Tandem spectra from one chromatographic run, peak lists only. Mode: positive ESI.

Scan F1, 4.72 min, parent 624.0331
331.953 3
393.970 3
413.979 2
415.973 2
455.989 3
475.994 4
477.989 5
540.006 12
558.015 6
622.030 100

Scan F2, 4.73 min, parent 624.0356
331.951 3
393.971 4
413.974 2
415.974 4
455.986 2
475.992 4
477.988 7
540.007 14
541.011 3
558.016 5
622.029 100
624.032 3

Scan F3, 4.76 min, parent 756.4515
145.059 11
162.123 21
345.134 10
346.117 10
357.167 13
417.684 13
418.757 12
432.349 11
517.167 11
521.657 12
523.492 11
536.935 11
552.186 11
578.514 11
634.326 11
675.205 11
738.440 25
756.458 100

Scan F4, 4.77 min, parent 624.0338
331.953 2
393.971 4
413.977 3
415.970 5
455.986 4
457.980 2
475.993 3
477.989 6
540.005 16
541.005 3
558.014 7
622.029 100
624.032 3

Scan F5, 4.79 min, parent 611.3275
137.059 28
155.070 17
155.128 17
182.081 19
232.072 19
321.121 23
343.162 19
394.225 21
400.975 17
413.167 17
415.185 23
470.266 18
508.229 19
510.427 18
545.207 20
608.810 25
609.323 27
611.327 100

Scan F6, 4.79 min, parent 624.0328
393.971 4
413.977 2
455.985 4
475.994 3
477.991 5
540.007 15
541.006 2
558.015 4
622.029 100
624.031 4

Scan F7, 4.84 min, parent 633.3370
126.092 12
133.082 19
153.902 12
159.129 12
167.051 12
206.052 12
212.133 12
233.166 12
283.027 13
287.145 13
336.208 14
428.148 14
429.087 13
481.257 16
563.529 13
630.328 14
630.822 42
633.334 100

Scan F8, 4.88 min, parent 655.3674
67.016 77
90.875 56
133.085 79
137.066 69
338.863 56
349.183 61
365.732 66
406.238 56
433.210 57
437.220 60
450.997 64
454.736 57
508.309 56
630.839 65
652.844 92
653.336 70
653.377 100
653.854 99

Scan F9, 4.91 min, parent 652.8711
133.083 88
177.109 100
208.152 68
321.139 87
389.098 96
393.194 92
393.693 67
422.161 72
425.430 77
437.236 75
438.156 74
456.115 69
473.319 77
547.046 67
552.028 67
609.253 75
616.911 74
622.033 92

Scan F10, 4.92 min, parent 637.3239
136.077 5
269.133 5
273.143 6
311.183 5
341.235 5
343.165 32
344.173 100
345.174 26
346.175 7
402.059 5
409.933 5
431.000 5
457.555 5
469.253 22
470.250 8
512.238 11
559.069 5
637.322 38

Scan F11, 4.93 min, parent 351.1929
120.086 20
135.062 16
136.074 24
148.075 79
149.080 15
151.992 11
166.085 100
194.082 21
194.124 14
222.006 11
231.153 23
242.118 14
245.098 11
259.141 13
271.108 11
291.165 12
326.056 12
326.174 11

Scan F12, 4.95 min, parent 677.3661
133.086 15
152.994 14
175.118 11
254.145 11
261.123 15
283.174 12
306.160 14
355.199 12
389.194 11
391.200 11
396.007 11
437.282 13
476.698 11
674.361 38
674.854 13
674.917 12
675.352 17
677.362 100

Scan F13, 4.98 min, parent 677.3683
111.043 10
133.088 12
144.070 9
173.077 8
175.101 9
195.125 9
213.977 10
367.708 9
393.215 17
421.157 9
437.227 14
549.206 9
572.293 9
674.364 36
674.848 10
674.904 14
675.352 9
677.364 100

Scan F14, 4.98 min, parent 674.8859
89.061 45
129.108 43
133.087 100
177.114 58
203.084 43
279.091 46
300.189 44
338.121 46
343.265 46
359.242 49
387.255 45
396.213 45
437.233 97
480.542 48
483.291 53
520.778 47
608.189 47
646.495 53

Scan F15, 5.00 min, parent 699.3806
99.049 9
121.090 8
155.073 10
256.117 10
295.180 9
350.108 9
362.663 9
391.202 9
431.181 9
481.253 12
510.158 9
545.179 9
565.147 11
674.405 9
696.376 14
696.867 24
697.371 20
699.374 100

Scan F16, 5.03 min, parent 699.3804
133.084 27
157.091 11
177.113 27
199.083 13
199.108 11
277.089 15
326.949 12
384.116 11
393.204 14
404.002 11
405.105 11
503.560 11
546.786 11
550.692 10
696.370 22
696.867 15
697.380 22
699.370 100

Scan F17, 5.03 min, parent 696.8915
108.085 66
120.085 77
123.077 64
131.068 68
133.083 99
186.110 63
195.127 87
196.950 72
287.145 84
288.153 66
358.097 65
375.201 64
419.232 66
456.238 68
525.276 80
569.333 100
598.487 68
617.963 65

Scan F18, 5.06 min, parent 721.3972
133.087 26
153.055 14
171.099 13
177.110 43
222.169 15
283.120 15
331.183 13
349.190 23
393.221 17
434.038 15
437.237 20
439.234 16
515.221 14
544.673 15
635.674 13
718.382 38
719.402 19
721.392 100

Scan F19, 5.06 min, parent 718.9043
133.088 100
147.044 31
155.071 33
177.111 41
198.129 31
221.138 39
223.041 37
265.134 40
265.163 32
338.184 34
349.182 77
359.110 36
365.146 39
393.207 54
437.238 60
481.250 86
523.261 35
602.310 31

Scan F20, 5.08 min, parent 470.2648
126.090 6
162.092 2
166.085 10
178.089 3
180.101 4
194.083 4
195.082 2
271.140 3
272.148 2
285.157 3
303.169 3
330.154 2
344.172 8
345.180 100
346.184 25
347.187 4
348.187 2
470.264 60

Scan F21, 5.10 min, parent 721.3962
117.092 29
129.050 24
133.086 51
175.098 25
177.111 33
260.166 22
271.049 22
283.180 24
286.186 22
388.186 21
437.223 28
496.113 19
503.298 20
626.630 20
683.292 20
718.881 30
719.380 31
721.395 100

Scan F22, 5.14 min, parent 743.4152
91.049 13
133.087 28
144.082 13
157.097 16
177.112 19
199.095 12
210.117 14
287.147 13
309.204 12
331.174 12
375.202 17
393.205 18
437.236 14
457.253 13
471.556 12
515.207 13
740.395 16
743.405 100

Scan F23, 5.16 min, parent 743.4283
109.030 28
111.044 47
133.085 100
141.051 38
144.082 34
177.107 31
221.145 30
227.144 32
231.267 28
287.149 40
331.170 32
459.202 43
482.157 41
525.313 29
533.123 55
579.107 29
653.000 29
740.900 43

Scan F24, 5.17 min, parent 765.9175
113.062 26
155.066 33
188.100 29
221.145 36
278.099 24
287.153 30
301.073 35
307.379 28
323.952 33
356.146 25
394.211 29
450.128 26
503.289 24
548.023 30
584.160 24
622.025 33
762.927 32
765.913 100

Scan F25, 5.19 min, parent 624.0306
331.953 2
351.958 4
393.970 4
413.975 3
415.976 3
455.984 3
475.994 5
477.990 7
540.005 17
541.007 2
558.016 6
622.029 100
624.031 3

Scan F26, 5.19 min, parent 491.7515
120.083 24
145.035 23
163.107 26
181.045 24
313.197 34
331.217 25
346.151 30
347.094 32
347.150 22
391.182 27
396.332 23
447.230 28
453.237 25
461.745 58
462.723 24
464.152 23
474.355 100
475.361 35

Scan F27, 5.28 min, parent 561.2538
121.100 15
145.049 17
161.131 14
219.017 12
255.208 64
256.212 13
272.058 15
279.039 46
285.252 14
321.051 14
363.059 27
381.069 12
399.323 23
423.080 100
424.084 32
441.088 56
442.095 16
561.258 17

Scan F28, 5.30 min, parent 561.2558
133.085 7
161.130 7
234.988 9
237.029 7
255.210 28
261.032 10
263.057 10
279.036 10
285.262 7
286.259 7
363.059 17
381.067 13
399.318 13
423.079 100
424.081 13
441.090 31
442.101 7
561.264 16

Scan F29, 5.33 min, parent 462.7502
73.974 12
164.138 12
168.070 12
234.126 14
236.062 11
255.219 12
278.007 12
288.997 11
343.139 11
347.091 24
347.119 13
378.373 11
388.144 12
391.184 54
397.659 11
416.350 19
454.248 24
462.751 100

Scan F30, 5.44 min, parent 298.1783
122.096 34
126.091 42
140.996 25
150.090 36
152.069 68
166.086 60
178.087 25
180.100 23
198.114 27
211.118 27
212.127 38
225.100 23
225.135 28
267.148 43
271.147 78
272.150 38
285.157 100
286.167 24

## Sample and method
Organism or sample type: Homo sapiens
Mass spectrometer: maXis
Study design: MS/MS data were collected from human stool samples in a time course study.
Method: maXis instrument, MS/MS
Material: stool
Project: Human Stool Study from Human Stool
MassIVE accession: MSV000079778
